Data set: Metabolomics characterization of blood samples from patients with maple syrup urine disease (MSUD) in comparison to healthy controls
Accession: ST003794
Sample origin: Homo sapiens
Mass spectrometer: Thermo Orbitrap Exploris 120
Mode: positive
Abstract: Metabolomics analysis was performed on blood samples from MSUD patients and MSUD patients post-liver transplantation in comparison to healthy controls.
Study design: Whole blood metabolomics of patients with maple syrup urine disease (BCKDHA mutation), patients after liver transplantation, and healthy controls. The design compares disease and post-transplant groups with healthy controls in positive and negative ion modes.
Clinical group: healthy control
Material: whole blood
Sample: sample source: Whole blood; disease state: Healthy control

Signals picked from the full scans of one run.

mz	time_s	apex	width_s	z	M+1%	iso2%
177.0610	29	5.7e5	2	-	-	-
518.7343	29	5.6e5	2	-	-	-
169.0948	29	5.6e5	3	-	-	-
670.6832	29	5.4e5	1	-	-	-
516.7373	29	5.3e5	2	-	-	-
252.8658	29	4.9e5	2	-	-	-
422.7384	29	4.7e5	1	-	-	-
618.6692	29	4.6e5	1	-	-	-
686.6568	29	4.4e5	1	-	-	-
334.8294	29	4.3e5	2	-	-	-
586.7218	29	4.3e5	2	-	-	-
744.6153	29	4.2e5	1	-	-	-
616.6718	29	4.1e5	1	-	-	-
728.6404	29	3.9e5	1	-	-	-
360.8399	29	3.9e5	2	-	-	-
600.6984	29	3.8e5	1	-	-	-
536.7052	29	3.7e5	2	-	-	-
510.7925	29	3.7e5	1	-	-	-
548.6842	29	3.7e5	2	-	-	-
185.0686	29	3.4e5	4	-	-	-
82.9450	29	3.4e5	3	-	-	-
584.7250	29	3.4e5	1	-	-	-
484.6910	29	3.0e5	1	-	-	-
760.5901	29	3.0e5	1	-	-	-
196.8570	29	2.9e5	2	-	-	-
718.6098	29	2.8e5	1	-	-	-
644.6772	29	2.8e5	1	-	-	-
620.6669	29	2.7e5	1	-	-	-
428.8278	29	2.7e5	1	-	-	-
684.6599	29	2.6e5	1	-	-	-
762.5870	29	2.5e5	1	-	-	-
688.6539	29	2.4e5	1	-	-	-
802.5740	29	2.0e5	1	-	-	-
672.6805	29	2.0e5	1	-	-	-
726.6434	29	2.0e5	1	-	-	-
662.6509	29	1.9e5	1	-	-	-
322.8238	29	1.7e5	2	-	-	-
198.8760	29	1.7e5	3	-	-	-
208.8908	29	1.6e5	2	-	-	-
116.8911	29	1.5e6	3	-	-	-
